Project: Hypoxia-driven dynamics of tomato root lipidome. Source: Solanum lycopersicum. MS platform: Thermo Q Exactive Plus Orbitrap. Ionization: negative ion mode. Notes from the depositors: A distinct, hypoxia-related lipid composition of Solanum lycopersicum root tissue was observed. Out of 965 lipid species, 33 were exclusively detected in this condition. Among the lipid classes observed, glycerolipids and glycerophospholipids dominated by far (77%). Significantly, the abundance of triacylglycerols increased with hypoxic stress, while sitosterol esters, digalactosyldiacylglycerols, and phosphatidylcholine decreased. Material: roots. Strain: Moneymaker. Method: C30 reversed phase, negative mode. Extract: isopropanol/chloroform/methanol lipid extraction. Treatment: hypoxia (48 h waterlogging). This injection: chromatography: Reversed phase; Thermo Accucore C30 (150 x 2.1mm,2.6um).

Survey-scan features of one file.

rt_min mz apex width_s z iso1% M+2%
31.76 158.892 8.5e4 23 - - -
31.81 152.034 1.7e5 655 - - -
31.84 113.023 3.2e5 19 - - -
31.90 112.981 2.5e5 16 - - -
31.90 112.991 5.6e4 34 - - -
31.90 339.254 5.2e4 32 - - -
31.95 112.945 2.6e5 41 - - -
31.95 137.034 7.2e4 275 - - -
31.98 368.962 1.0e5 180 - - -
31.98 323.047 6.5e4 18 - - -
32.00 112.980 2.5e5 44 - - -
32.00 112.998 1.1e5 15 - - -
32.03 261.134 1.1e5 1003 - - -
32.06 158.892 9.4e4 10 - - -
32.06 179.055 8.1e4 316 - - -
32.17 113.024 3.2e5 10 - - -
32.19 161.045 6.3e4 97 - - -
32.22 112.997 8.1e4 15 - - -
32.22 211.846 5.3e4 19 - - -
32.27 112.980 2.5e5 24 - - -
32.33 195.085 5.8e4 223 - - -
32.33 253.056 5.3e4 160 - - -
32.38 207.836 2.1e5 449 - - -
32.46 112.998 8.6e4 11 - - -
32.46 112.972 5.8e4 24 - - -
32.46 427.285 5.5e4 283 - - -
32.52 162.019 1.7e5 892 - - -
32.52 176.912 4.9e4 81 - - -
32.54 145.040 5.8e4 147 - - -
32.60 113.023 3.3e5 13 - - -
32.60 112.981 2.7e5 16 - - -
32.60 205.839 2.1e5 447 - - -
32.62 112.990 1.2e5 193 - - -
32.68 112.973 5.2e4 28 - - -
32.71 145.050 4.5e5 57 - - -
32.71 112.980 3.0e5 31 - - -
32.76 112.980 2.7e5 36 - - -
32.81 658.336 5.8e4 220 - - -
32.84 408.172 6.8e4 118 - - -
32.84 527.467 5.5e4 170 - - -
32.84 183.004 5.1e4 63 - - -
32.95 112.998 9.3e4 53 - - -
33.08 112.946 2.5e5 15 - - -
33.11 158.892 1.1e5 26 - - -
33.11 247.119 7.5e4 771 - - -
33.16 145.050 4.6e5 105 - - -
33.16 499.364 5.1e4 112 - - -
33.19 113.024 2.6e5 8 - - -
33.19 112.987 2.4e5 40 - - -
33.19 213.076 5.0e4 204 - - -
33.25 158.892 8.5e4 8 - - -
33.25 209.833 7.4e4 437 - - -
33.27 211.846 5.6e4 23 - - -
33.30 112.981 2.8e5 45 - - -
33.33 112.945 2.6e5 23 - - -
33.33 166.050 7.1e4 502 - - -
33.38 100.945 6.8e4 222 - - -
33.41 173.117 8.2e4 151 - - -
33.43 113.023 3.5e5 16 - - -
33.49 385.266 5.3e4 63 - - -
33.52 112.980 2.8e5 29 - - -
33.54 169.050 8.6e4 44 - - -
33.60 112.981 2.6e5 29 - - -
33.60 158.892 1.1e5 10 - - -
33.65 103.039 2.2e5 19 - - -
33.76 112.992 5.3e4 24 - - -
33.81 113.023 3.6e5 13 - - -
33.84 483.196 8.0e4 199 - - -
33.89 112.998 9.2e4 18 - - -
33.98 112.980 2.6e5 19 - - -
33.98 158.892 1.0e5 8 - - -
34.00 113.024 2.1e5 26 - - -
34.06 103.039 2.5e5 32 - - -
34.06 242.082 8.3e4 533 - - -
34.08 438.209 2.8e5 434 1 18 -
34.08 158.892 1.1e5 13 - - -
34.11 211.846 4.9e4 65 - - -
34.19 115.002 6.0e4 160 - - -
34.19 537.162 5.4e4 49 - - -
34.22 113.023 3.6e5 21 - - -
34.25 112.998 1.1e5 34 - - -
34.30 112.980 3.0e5 36 - - -
34.33 158.892 9.8e4 6 - - -
34.33 656.339 5.1e4 243 - - -
34.35 112.946 2.6e5 19 - - -
34.35 475.180 7.2e4 42 - - -
34.49 158.892 1.1e5 16 - - -
34.52 279.072 5.2e4 201 - - -
34.57 138.018 4.1e5 13 - - -
34.57 225.113 5.5e4 258 - - -
34.60 113.023 3.5e5 18 - - -
34.65 112.980 2.9e5 52 - - -
34.65 112.945 2.5e5 18 - - -
34.65 112.998 8.8e4 26 - - -
34.70 158.892 9.0e4 10 - - -
34.79 138.018 3.9e5 10 - - -
34.79 177.040 6.4e4 625 - - -
34.81 113.024 2.6e5 11 - - -
34.84 145.049 4.6e5 26 - - -
34.84 112.992 4.9e4 55 - - -
